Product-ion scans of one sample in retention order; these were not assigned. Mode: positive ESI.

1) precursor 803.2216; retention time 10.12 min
[87.047 0.04], [158.963 0.18], [200.951 0.05], [226.949 0.44], [229.137 0.05], [256.964 0.04], [294.939 0.06], [362.926 0.05], [430.912 0.19], [498.901 0.14], [553.349 0.05], [621.434 0.04], [705.064 0.04], [720.458 0.04], [759.500 0.04], [778.545 0.04], [783.189 0.04], [783.542 0.21], [783.872 0.29], [784.209 0.08], [784.534 0.05], [784.893 0.05], [785.149 0.04], [785.654 0.05], [800.027 0.04], [800.521 0.08], [800.880 0.04], [801.206 0.07], [801.492 0.09], [801.561 0.14], [803.217 1.00]

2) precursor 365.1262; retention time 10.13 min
[80.950 0.04], [82.942 0.05], [87.044 0.05], [90.977 1.00], [91.052 0.05], [158.964 0.83], [159.966 0.10], [163.011 0.08], [182.998 0.03], [184.889 0.04], [217.062 0.04], [226.885 0.04], [226.951 0.95], [227.953 0.08], [229.012 0.05], [243.086 0.09], [244.098 0.05], [252.885 0.06], [283.266 0.06], [295.085 0.04], [296.058 0.04], [319.037 0.04], [363.225 0.08]

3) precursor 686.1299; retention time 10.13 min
[158.961 0.08], [226.950 0.19], [227.946 0.06], [276.842 0.07], [306.209 0.07], [447.900 0.10], [582.375 0.08], [667.452 0.28], [667.790 0.27], [668.126 0.22], [668.443 0.08], [671.775 0.06], [679.454 0.07], [679.487 0.06], [683.438 0.09], [683.462 0.11], [683.949 0.08], [684.197 0.06], [684.455 0.09], [686.130 1.00]

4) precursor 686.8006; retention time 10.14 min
[81.030 0.02], [87.045 0.02], [120.986 0.02], [175.133 0.03], [226.950 0.08], [241.101 0.02], [243.939 0.02], [371.229 0.03], [416.264 0.02], [447.298 0.02], [613.358 0.02], [623.601 0.02], [667.125 0.03], [667.461 0.12], [667.796 0.08], [668.122 0.04], [668.454 0.02], [683.646 0.03], [684.970 0.02], [685.070 0.02], [685.125 0.02], [686.804 1.00]

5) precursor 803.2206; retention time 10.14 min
[158.965 0.13], [215.144 0.05], [216.923 0.04], [226.951 0.57], [294.939 0.06], [362.933 0.08], [430.915 0.17], [498.897 0.10], [545.378 0.05], [566.888 0.11], [567.886 0.05], [634.876 0.06], [671.891 0.04], [744.856 0.05], [779.853 0.05], [783.545 0.14], [783.884 0.20], [784.195 0.10], [784.544 0.05], [784.609 0.06], [785.075 0.05], [785.283 0.04], [793.276 0.04], [799.530 0.05], [800.495 0.05], [800.546 0.06], [800.882 0.07], [801.050 0.05], [801.570 0.10], [803.220 1.00]

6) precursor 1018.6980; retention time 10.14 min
[139.037 0.04], [158.963 0.13], [200.951 0.11], [222.979 0.03], [226.951 0.25], [239.137 0.04], [294.940 0.07], [312.987 0.06], [336.924 0.03], [346.882 0.04], [354.973 0.04], [362.919 0.05], [377.939 0.03], [379.919 0.04], [386.225 0.03], [420.848 0.04], [430.917 0.05], [515.900 0.03], [563.387 0.03], [591.166 0.03], [684.813 0.03], [795.190 0.04], [842.240 0.04], [842.685 0.04], [931.055 0.04], [988.672 0.07], [989.158 0.07], [989.661 0.06], [990.130 0.03], [990.196 0.05], [990.698 0.04], [994.974 0.04], [995.197 0.04], [997.695 0.04], [1015.698 0.03], [1018.704 1.00]

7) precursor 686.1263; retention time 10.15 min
[81.032 0.05], [87.046 0.05], [158.963 0.07], [175.130 0.07], [226.952 0.15], [267.184 0.05], [362.929 0.06], [379.918 0.05], [565.937 0.04], [666.479 0.04], [667.458 0.07], [667.784 0.09], [668.128 0.06], [668.463 0.04], [669.950 0.04], [670.456 0.05], [677.633 0.04], [679.479 0.04], [683.260 0.04], [683.456 0.07], [684.465 0.10], [686.125 1.00]

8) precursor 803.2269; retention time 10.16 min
[158.966 0.14], [200.947 0.04], [213.107 0.04], [226.922 0.05], [226.952 0.63], [362.928 0.08], [430.916 0.14], [478.971 0.03], [498.897 0.13], [545.396 0.04], [566.893 0.11], [631.471 0.03], [634.880 0.05], [686.794 0.04], [783.543 0.19], [783.875 0.12], [784.208 0.10], [784.547 0.10], [796.510 0.04], [799.221 0.04], [799.521 0.04], [800.541 0.06], [800.586 0.03], [800.882 0.06], [800.939 0.03], [801.237 0.04], [801.557 0.09], [803.223 1.00]

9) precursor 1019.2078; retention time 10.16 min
[158.966 0.04], [200.952 0.05], [217.088 0.03], [226.951 0.23], [243.935 0.05], [288.175 0.03], [302.170 0.04], [337.108 0.05], [343.126 0.03], [362.917 0.10], [430.905 0.03], [431.919 0.03], [498.909 0.05], [505.348 0.03], [608.884 0.04], [744.839 0.03], [748.928 0.05], [930.630 0.04], [968.569 0.04], [988.662 0.06], [989.186 0.05], [989.351 0.03], [989.672 0.04], [990.201 0.07], [990.618 0.04], [995.196 0.09], [995.664 0.04], [996.248 0.04], [1015.175 0.03], [1015.211 0.05], [1015.719 0.04], [1016.214 0.07], [1016.253 0.07], [1017.507 0.05], [1017.691 0.81], [1019.212 1.00]

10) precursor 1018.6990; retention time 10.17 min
[158.966 0.03], [216.921 0.03], [226.952 0.14], [268.930 0.02], [273.694 0.02], [320.857 0.02], [362.922 0.04], [365.133 0.02], [371.094 0.02], [379.919 0.02], [388.848 0.02], [406.923 0.02], [430.922 0.02], [447.898 0.02], [488.794 0.02], [679.437 0.02], [867.810 0.02], [880.836 0.02], [953.799 0.02], [982.034 0.02], [988.671 0.07], [989.176 0.02], [989.683 0.03], [990.190 0.04], [994.669 0.06], [995.190 0.09], [995.691 0.02], [1015.198 0.03], [1015.718 0.04], [1016.040 0.02], [1016.221 0.03], [1016.509 0.02], [1016.585 0.02], [1016.633 0.02], [1016.733 0.05], [1018.700 1.00]

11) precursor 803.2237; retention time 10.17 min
[87.044 0.03], [158.963 0.08], [216.922 0.03], [226.951 0.43], [257.156 0.03], [362.924 0.08], [395.700 0.03], [430.910 0.11], [431.914 0.03], [447.294 0.03], [467.322 0.03], [498.902 0.10], [505.340 0.03], [566.887 0.04], [686.832 0.04], [726.400 0.03], [737.526 0.04], [767.545 0.04], [783.168 0.03], [783.543 0.13], [783.873 0.13], [784.205 0.16], [784.547 0.04], [799.538 0.07], [800.550 0.04], [801.240 0.04], [801.563 0.08], [803.219 1.00]

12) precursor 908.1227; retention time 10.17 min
[158.966 0.21], [184.894 0.07], [200.953 0.11], [213.120 0.06], [226.952 1.00], [230.979 0.08], [245.099 0.09], [284.914 0.06], [294.938 0.18], [298.967 0.08], [362.923 0.31], [430.910 0.16], [498.905 0.21], [541.037 0.06], [566.902 0.12], [605.879 0.06], [634.879 0.14], [635.882 0.06], [636.901 0.05], [701.521 0.07], [702.872 0.14], [770.846 0.07], [771.846 0.06], [789.774 0.05], [833.575 0.06], [860.942 0.06], [873.082 0.10], [874.618 0.05], [881.971 0.05], [885.621 0.10], [886.118 0.07], [904.847 0.06], [905.150 0.18], [905.643 0.08], [906.601 0.07], [908.123 0.94]

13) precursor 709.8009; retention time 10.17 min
[158.968 0.15], [216.927 0.11], [226.949 0.13], [228.992 0.08], [230.984 0.08], [231.097 0.07], [270.167 0.07], [294.953 0.10], [327.200 0.07], [337.098 0.19], [338.109 0.09], [365.138 0.44], [366.135 0.21], [404.908 0.11], [430.916 0.09], [502.958 0.09], [504.345 0.07], [631.447 0.08], [646.694 0.08], [656.739 0.08], [686.075 0.13], [686.120 0.29], [686.465 0.16], [686.681 0.15], [686.797 0.33], [687.134 1.00], [687.469 0.26], [687.727 0.07], [687.812 0.36], [688.360 0.07], [688.484 0.18], [695.494 0.11], [705.905 0.09], [706.478 0.32], [706.838 0.10], [707.469 0.22]

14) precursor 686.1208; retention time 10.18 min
[87.044 0.05], [213.112 0.04], [226.948 0.13], [267.175 0.08], [302.214 0.05], [313.195 0.06], [387.241 0.05], [619.398 0.04], [662.445 0.05], [667.456 0.11], [683.199 0.03], [683.419 0.07], [684.455 0.08], [686.119 1.00]

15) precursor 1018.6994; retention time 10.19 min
[158.969 0.02], [163.003 0.02], [174.954 0.03], [226.949 0.12], [243.945 0.02], [287.059 0.02], [313.199 0.03], [317.836 0.02], [352.792 0.02], [362.926 0.03], [369.225 0.02], [430.922 0.02], [621.419 0.03], [710.779 0.02], [733.564 0.02], [763.544 0.02], [795.554 0.02], [825.899 0.02], [895.406 0.02], [907.629 0.02], [953.988 0.02], [979.632 0.02], [988.684 0.02], [994.685 0.06], [995.179 0.09], [995.695 0.04], [996.159 0.02], [1005.864 0.02], [1012.653 0.02], [1015.209 0.04], [1015.707 0.06], [1016.228 0.03], [1016.603 0.02], [1016.743 0.04], [1016.864 0.02], [1018.700 1.00]

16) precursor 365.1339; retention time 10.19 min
[90.978 0.12], [101.072 0.01], [158.962 0.12], [159.965 0.01], [162.991 0.01], [163.031 0.01], [165.014 0.01], [184.888 0.02], [185.150 0.01], [197.970 0.01], [226.950 0.19], [227.954 0.02], [228.953 0.01], [243.094 0.01], [247.082 0.01], [248.132 0.01], [252.868 0.01], [276.915 0.01], [297.116 0.01], [298.968 0.01], [317.119 0.01], [317.172 0.01], [328.907 0.01], [329.112 0.01], [363.186 0.01], [363.221 0.01], [365.135 1.00]

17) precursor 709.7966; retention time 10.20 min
[90.976 0.06], [158.962 0.07], [162.994 0.04], [175.958 0.08], [226.952 0.19], [337.111 0.07], [362.917 0.04], [365.140 0.32], [366.132 0.06], [394.748 0.04], [404.917 0.06], [530.815 0.04], [574.947 0.06], [626.023 0.05], [642.111 0.04], [676.746 0.04], [685.337 0.04], [686.133 0.30], [686.457 0.26], [686.642 0.04], [686.800 1.00], [686.920 0.04], [687.137 0.67], [687.477 0.62], [687.572 0.04], [687.808 0.30], [688.145 0.17], [688.476 0.03], [706.121 0.10], [706.474 0.18], [706.821 0.10], [706.982 0.07], [707.064 0.04], [707.454 0.10], [707.490 0.14], [708.214 0.04]

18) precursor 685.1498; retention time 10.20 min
[90.976 0.32], [115.076 0.36], [117.093 0.63], [158.966 0.32], [226.952 1.00], [230.149 0.31], [233.170 0.51], [267.174 0.35], [302.205 0.38], [365.133 0.32], [389.247 0.47], [672.639 0.33], [679.470 0.46], [683.451 0.42], [683.646 0.37]

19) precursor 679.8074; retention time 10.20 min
[87.045 0.08], [90.975 0.11], [117.090 0.10], [158.965 0.16], [206.140 0.09], [226.949 0.20], [248.163 0.13], [267.176 0.24], [311.215 0.07], [337.101 0.62], [338.114 0.13], [338.221 0.07], [362.927 0.10], [365.131 1.00], [366.148 0.16], [367.148 0.09], [371.246 0.13], [380.742 0.10], [389.251 0.10], [400.769 0.09], [404.924 0.09], [438.292 0.10], [474.918 0.08], [496.330 0.10], [574.376 0.07], [589.347 0.08], [663.455 0.12], [666.075 0.08], [676.450 0.07], [676.790 0.46], [677.115 0.53], [677.342 0.14], [677.407 0.53], [677.456 0.34], [677.792 0.10], [678.136 0.14]

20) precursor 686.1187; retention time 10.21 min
[81.030 0.02], [158.962 0.02], [215.146 0.04], [226.949 0.11], [258.166 0.02], [286.859 0.03], [505.339 0.03], [563.378 0.02], [667.777 0.02], [683.457 0.04], [684.471 0.06], [686.121 1.00]

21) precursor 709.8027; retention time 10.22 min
[101.074 0.05], [158.969 0.09], [226.949 0.17], [228.957 0.05], [243.940 0.05], [273.171 0.07], [300.979 0.07], [337.101 0.07], [362.925 0.09], [365.135 0.27], [366.125 0.07], [375.954 0.05], [404.934 0.05], [410.870 0.05], [421.890 0.05], [434.949 0.05], [437.173 0.05], [540.899 0.05], [570.795 0.05], [576.398 0.05], [671.091 0.05], [686.124 0.41], [686.453 0.47], [686.803 1.00], [687.135 0.89], [687.471 0.52], [687.804 0.42], [688.119 0.08], [688.155 0.07], [691.426 0.05], [705.811 0.07], [706.132 0.09], [706.497 0.07], [706.837 0.09], [707.492 0.17], [708.214 0.05]

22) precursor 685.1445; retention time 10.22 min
[81.030 0.42], [226.948 1.00], [325.228 0.48], [344.938 0.46], [389.247 0.59], [467.813 0.42], [505.333 0.50], [611.408 0.49], [655.709 0.72], [671.130 0.56], [681.456 0.53], [682.442 0.42], [682.634 0.52], [683.462 0.47]

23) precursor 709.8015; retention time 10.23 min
[107.967 0.04], [158.965 0.08], [186.998 0.04], [216.814 0.05], [226.952 0.25], [253.141 0.04], [329.258 0.04], [341.206 0.04], [365.134 0.25], [404.927 0.05], [479.365 0.04], [504.279 0.03], [505.884 0.03], [544.267 0.05], [611.711 0.04], [640.896 0.05], [671.455 0.04], [672.471 0.05], [686.122 0.52], [686.460 0.57], [686.725 0.04], [686.802 0.84], [687.140 1.00], [687.375 0.04], [687.466 0.47], [687.807 0.39], [688.141 0.08], [705.795 0.03], [706.141 0.19], [706.466 0.10], [706.801 0.10], [707.147 0.06], [707.406 0.08], [707.454 0.08], [707.495 0.13]

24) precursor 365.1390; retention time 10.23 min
[90.977 0.19], [91.980 0.02], [105.036 0.01], [158.938 0.01], [158.964 0.20], [159.970 0.02], [161.026 0.01], [177.053 0.01], [184.886 0.01], [197.969 0.01], [208.141 0.01], [226.952 0.21], [227.952 0.01], [230.989 0.01], [243.100 0.02], [255.063 0.01], [278.150 0.01], [297.007 0.01], [298.966 0.01], [334.887 0.01], [363.146 0.01], [363.215 0.01], [363.247 0.03], [365.136 1.00]

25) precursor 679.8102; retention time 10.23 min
[81.031 0.14], [87.043 0.11], [117.089 0.13], [175.134 0.09], [186.124 0.15], [226.950 0.39], [233.178 0.09], [244.165 0.12], [252.881 0.10], [267.170 0.13], [313.196 0.14], [337.105 0.57], [365.135 1.00], [366.134 0.17], [379.240 0.10], [381.253 0.09], [383.131 0.08], [394.242 0.10], [409.778 0.21], [437.790 0.09], [438.292 0.17], [439.205 0.10], [447.296 0.15], [467.814 0.13], [495.270 0.16], [496.821 0.09], [525.855 0.12], [607.389 0.11], [631.405 0.09], [663.453 0.27], [664.452 0.14], [666.461 0.10], [676.789 0.28], [677.124 0.44], [677.407 0.87], [677.458 0.28]

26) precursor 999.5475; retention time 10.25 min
[226.949 0.04], [337.046 0.03], [337.104 1.00], [338.105 0.14], [339.109 0.02], [685.433 0.20], [686.437 0.08], [687.442 0.02], [996.652 0.01], [999.549 0.02]

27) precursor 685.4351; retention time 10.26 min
[685.142 0.01], [685.435 1.00], [685.811 0.01]

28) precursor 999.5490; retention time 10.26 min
[216.918 0.01], [226.951 0.03], [337.104 1.00], [338.106 0.16], [339.111 0.03], [685.436 0.17], [686.437 0.08], [687.435 0.02], [999.550 0.03]

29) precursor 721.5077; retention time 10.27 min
[158.963 0.01], [226.950 0.03], [243.942 0.02], [327.074 0.02], [383.137 0.01], [430.909 0.01], [439.206 0.02], [440.210 0.01], [495.267 0.04], [496.273 0.01], [551.322 0.02], [607.396 0.02], [663.456 0.05], [664.455 0.02], [680.968 0.01], [685.436 1.00], [686.442 0.10], [721.502 0.11]

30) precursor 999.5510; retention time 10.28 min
[158.965 0.01], [226.951 0.03], [337.104 1.00], [338.107 0.18], [339.113 0.01], [685.369 0.01], [685.430 0.14], [686.437 0.08], [687.441 0.02], [999.565 0.02]

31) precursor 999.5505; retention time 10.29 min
[226.950 0.02], [337.028 0.02], [337.104 1.00], [338.108 0.18], [339.112 0.03], [685.433 0.19], [686.441 0.07], [687.443 0.01], [995.643 0.01]

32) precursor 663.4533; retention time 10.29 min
[87.045 0.10], [101.066 0.08], [120.988 0.08], [158.963 0.26], [177.011 0.12], [184.890 0.07], [184.979 0.08], [226.919 0.12], [226.947 1.00], [228.921 0.10], [256.904 0.07], [307.115 0.07], [325.066 0.12], [327.072 0.15], [351.057 0.08], [362.923 0.31], [383.143 0.24], [430.908 0.34], [439.203 0.38], [440.200 0.12], [482.232 0.09], [495.267 0.45], [496.277 0.24], [528.946 0.08], [551.334 0.46], [552.335 0.14], [607.388 0.18], [608.382 0.20], [609.400 0.12], [654.830 0.07], [659.947 0.09], [660.502 0.08], [661.456 0.17], [661.493 0.13], [661.537 0.16], [663.459 0.96]

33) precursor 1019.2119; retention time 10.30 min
[158.963 0.02], [226.951 0.06], [261.004 0.01], [270.976 0.01], [320.872 0.01], [336.930 0.01], [355.251 0.02], [355.279 0.02], [357.178 0.01], [362.241 0.01], [362.831 0.01], [362.927 0.02], [430.903 0.02], [447.910 0.01], [460.522 0.01], [542.921 0.01], [583.866 0.01], [679.432 0.01], [685.435 0.01], [702.847 0.01], [744.862 0.01], [795.537 0.01], [880.837 0.01], [994.689 0.02], [995.174 0.01], [995.677 0.01], [1015.213 0.02], [1015.709 0.03], [1016.228 0.03], [1016.371 0.01], [1016.721 0.02], [1016.800 0.02], [1017.231 0.01], [1017.573 0.02], [1017.682 0.43], [1019.207 1.00]

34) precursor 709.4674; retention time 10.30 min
[226.949 0.11], [255.217 0.03], [337.100 0.03], [365.126 0.10], [366.120 0.03], [530.781 0.03], [601.565 0.03], [640.407 0.03], [662.653 0.03], [685.984 0.03], [686.119 0.08], [686.170 0.03], [686.462 0.17], [686.687 0.03], [686.800 0.80], [687.033 0.03], [687.138 1.00], [687.212 0.04], [687.468 0.66], [687.571 0.03], [687.803 0.27], [688.135 0.12], [688.457 0.03], [705.473 0.04], [705.811 0.14], [706.007 0.03], [706.148 0.20], [706.487 0.15], [706.815 0.11], [707.160 0.10], [707.223 0.03], [707.396 0.03], [707.471 0.10]

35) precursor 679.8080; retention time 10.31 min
[117.088 0.17], [135.001 0.13], [158.963 0.25], [226.949 0.28], [241.801 0.11], [247.828 0.15], [313.194 0.10], [327.076 0.10], [335.039 0.12], [337.107 0.31], [365.134 1.00], [366.142 0.14], [371.244 0.11], [380.250 0.14], [384.141 0.10], [438.292 0.16], [439.204 0.26], [467.304 0.16], [495.270 0.20], [496.329 0.14], [496.842 0.14], [524.852 0.11], [525.344 0.18], [526.361 0.13], [551.338 0.24], [552.325 0.14], [554.359 0.20], [607.377 0.11], [631.402 0.17], [663.459 0.41], [664.465 0.13], [675.942 0.24], [676.445 0.14], [676.805 0.16], [677.109 0.12], [677.415 0.94]

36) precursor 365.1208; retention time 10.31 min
[90.976 1.00], [91.979 0.04], [137.056 0.03], [149.910 0.02], [158.962 0.54], [159.966 0.08], [160.963 0.04], [161.023 0.10], [162.044 0.02], [163.037 0.04], [163.070 0.02], [185.889 0.03], [197.977 0.03], [226.874 0.05], [226.920 0.06], [226.951 0.72], [227.963 0.03], [228.148 0.02], [243.101 0.07], [244.093 0.03], [252.864 0.03], [259.302 0.03], [294.975 0.03], [295.095 0.03], [296.997 0.03], [298.983 0.02], [299.125 0.02], [359.130 0.03], [363.177 0.03], [363.223 0.09], [363.250 0.12]

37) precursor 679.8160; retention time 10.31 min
[99.080 0.13], [157.118 0.09], [200.955 0.15], [226.118 0.08], [226.949 0.16], [235.161 0.08], [247.825 0.08], [267.179 0.30], [305.875 0.19], [337.105 0.60], [338.107 0.20], [365.136 1.00], [366.146 0.08], [380.246 0.11], [409.274 0.11], [409.769 0.14], [438.288 0.17], [447.289 0.09], [467.303 0.10], [495.267 0.13], [496.328 0.26], [551.331 0.22], [554.366 0.11], [564.369 0.09], [607.392 0.20], [621.411 0.10], [631.393 0.08], [661.448 0.08], [663.446 0.29], [664.454 0.24], [676.436 0.09], [676.944 0.11], [677.127 0.09], [677.294 0.09], [677.409 0.58], [677.492 0.11]

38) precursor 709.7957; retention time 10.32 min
[158.965 0.04], [200.956 0.05], [216.923 0.09], [243.939 0.04], [298.964 0.05], [365.131 0.23], [366.140 0.07], [561.129 0.03], [608.146 0.04], [635.098 0.04], [652.043 0.03], [681.643 0.04], [686.115 0.06], [686.457 0.12], [686.802 0.86], [687.058 0.05], [687.141 1.00], [687.267 0.08], [687.470 0.69], [687.807 0.31], [688.457 0.07], [694.829 0.06], [700.652 0.03], [705.803 0.09], [706.152 0.26], [706.486 0.14], [706.562 0.05], [706.727 0.06], [706.820 0.15], [707.159 0.08], [707.455 0.11], [707.502 0.09]

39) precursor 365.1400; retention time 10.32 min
[90.977 0.16], [127.136 0.01], [134.836 0.01], [142.120 0.01], [158.964 0.19], [159.963 0.01], [163.000 0.02], [163.072 0.01], [179.072 0.01], [184.882 0.01], [198.027 0.01], [226.947 0.14], [227.025 0.01], [227.956 0.03], [228.956 0.01], [230.977 0.01], [243.098 0.02], [259.117 0.01], [277.145 0.01], [298.970 0.01], [321.956 0.01], [362.732 0.01], [363.156 0.01], [363.203 0.01], [363.236 0.02], [363.308 0.01], [365.135 1.00]

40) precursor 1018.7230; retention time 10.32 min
[87.043 0.35], [158.964 0.24], [226.950 1.00], [227.950 0.17], [243.939 0.16], [265.965 0.17], [267.157 0.17], [294.938 0.34], [355.283 0.40], [362.944 0.19], [381.957 0.18], [388.853 0.19], [394.183 0.19], [430.911 0.40], [439.156 0.19], [447.899 0.26], [566.883 0.38], [619.543 0.18], [680.475 0.28], [815.558 0.19], [853.605 0.26], [896.879 0.16], [926.254 0.16], [931.131 0.19], [935.358 0.16], [995.175 0.37], [995.683 0.63], [996.188 0.31], [998.140 0.16], [1003.673 0.17], [1015.724 0.34], [1016.028 0.28], [1016.229 0.33], [1016.755 0.22]

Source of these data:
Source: Homo sapiens
Mass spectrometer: maXis
Study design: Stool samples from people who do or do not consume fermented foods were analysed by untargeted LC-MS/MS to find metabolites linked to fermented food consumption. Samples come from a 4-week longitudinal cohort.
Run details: material: feces
Study: Danone fermentation study
